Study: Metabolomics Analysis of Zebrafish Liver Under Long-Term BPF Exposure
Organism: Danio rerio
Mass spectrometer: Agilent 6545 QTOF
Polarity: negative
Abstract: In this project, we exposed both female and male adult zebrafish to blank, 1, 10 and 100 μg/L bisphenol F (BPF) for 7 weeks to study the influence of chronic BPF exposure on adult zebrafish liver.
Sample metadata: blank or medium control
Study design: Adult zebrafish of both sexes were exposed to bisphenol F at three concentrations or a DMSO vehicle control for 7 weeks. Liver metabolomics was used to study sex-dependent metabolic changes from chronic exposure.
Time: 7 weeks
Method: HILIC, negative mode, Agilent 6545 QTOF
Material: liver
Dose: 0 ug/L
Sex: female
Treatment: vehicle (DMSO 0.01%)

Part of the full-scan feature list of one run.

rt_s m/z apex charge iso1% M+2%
38 96.978 8.7e2 - - -
39 88.989 9.9e2 - - -
40 84.010 1.1e3 - - -
41 154.949 6.0e2 - - -
42 95.981 1.1e3 - - -
42 173.959 5.3e2 - - -
43 104.000 2.5e3 - - -
43 76.971 1.1e3 - - -
43 82.955 6.5e2 - - -
43 343.064 5.3e2 - - -
43 310.903 4.8e2 - - -
44 166.055 2.7e3 - - -
44 208.935 8.7e2 - - -
44 258.922 6.1e2 - - -
45 414.876 7.0e2 - - -
46 172.959 4.1e3 - - -
48 336.899 2.4e3 - - -
48 396.865 6.4e2 - - -
49 169.099 5.7e2 - - -
49 335.902 5.3e2 - - -
50 94.981 2.1e4 - - -
50 170.998 7.0e2 - - -
50 232.926 6.6e2 - - -
50 338.898 4.6e2 - - -
53 683.295 3.3e3 - - -
54 509.332 1.0e5 1 21 4
54 507.315 1.6e3 1 29 -
54 495.316 5.9e2 - - -
54 485.134 5.5e2 - - -
54 499.149 5.2e2 - - -
54 513.165 4.7e2 - - -
55 865.505 1.1e5 1 44 11
55 489.277 2.0e3 1 30 -
55 337.205 1.6e3 - - -
55 525.324 8.0e2 - - -
55 249.976 6.1e2 - - -
56 325.185 2.7e4 1 14 4
56 339.201 1.6e4 1 16 4
56 265.148 1.4e4 1 12 4
56 309.174 5.4e3 1 12 -
